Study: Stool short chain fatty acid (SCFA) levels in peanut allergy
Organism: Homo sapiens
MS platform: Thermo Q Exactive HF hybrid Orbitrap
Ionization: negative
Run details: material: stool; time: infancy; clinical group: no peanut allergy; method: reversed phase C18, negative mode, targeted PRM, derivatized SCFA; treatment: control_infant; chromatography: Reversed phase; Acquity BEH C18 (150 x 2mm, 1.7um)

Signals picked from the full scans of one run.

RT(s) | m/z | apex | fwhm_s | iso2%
398 | 382.0876 | 2.9e4 | 3 | -
398 | 360.0958 | 8.1e3 | 2 | -
398 | 168.0021 | 7.0e3 | 31 | -
398 | 365.9028 | 5.4e3 | 3 | -
398 | 271.0505 | 5.0e3 | 14 | -
398 | 413.0174 | 6.5e3 | 2 | -
398 | 153.9812 | 5.4e3 | 2 | -
398 | 207.8771 | 5.3e3 | 12 | -
398 | 215.0098 | 2.1e4 | 4 | -
398 | 282.9542 | 9.5e3 | 26 | -
398 | 400.9101 | 7.3e3 | 19 | -
399 | 270.9489 | 5.6e3 | 20 | -
399 | 309.9639 | 1.8e4 | 3 | -
399 | 299.1154 | 1.3e4 | 3 | -
399 | 211.0462 | 1.1e4 | 3 | -
399 | 255.0111 | 6.2e3 | 2 | -
399 | 180.8130 | 6.1e3 | 10 | -
399 | 377.9515 | 5.8e3 | 3 | -
399 | 299.9350 | 6.2e3 | 2 | -
399 | 280.9386 | 6.0e3 | 6 | -
399 | 468.8976 | 6.0e3 | 5 | -
400 | 242.8777 | 5.2e3 | 1 | -
401 | 249.0320 | 9.3e3 | 2 | -
401 | 180.9299 | 9.3e3 | 2 | -
401 | 206.0570 | 6.5e3 | 6 | -
401 | 324.9087 | 6.2e3 | 12 | -
401 | 380.9235 | 5.2e3 | 7 | -
401 | 182.9212 | 1.9e4 | 16 | -
401 | 267.8484 | 5.3e3 | 14 | -
401 | 422.9457 | 5.5e3 | 14 | -
401 | 155.0455 | 5.3e3 | 16 | -
402 | 174.9968 | 2.4e4 | 4 | -
402 | 236.0678 | 1.7e4 | 3 | -
402 | 249.9052 | 7.5e3 | 10 | -
402 | 480.0860 | 6.7e3 | 2 | -
402 | 314.8745 | 5.6e3 | 21 | -
402 | 194.9664 | 5.5e3 | 22 | -
402 | 290.9496 | 5.1e3 | 10 | -
402 | 318.8754 | 5.0e3 | 3 | -
402 | 280.0580 | 1.5e4 | 3 | -
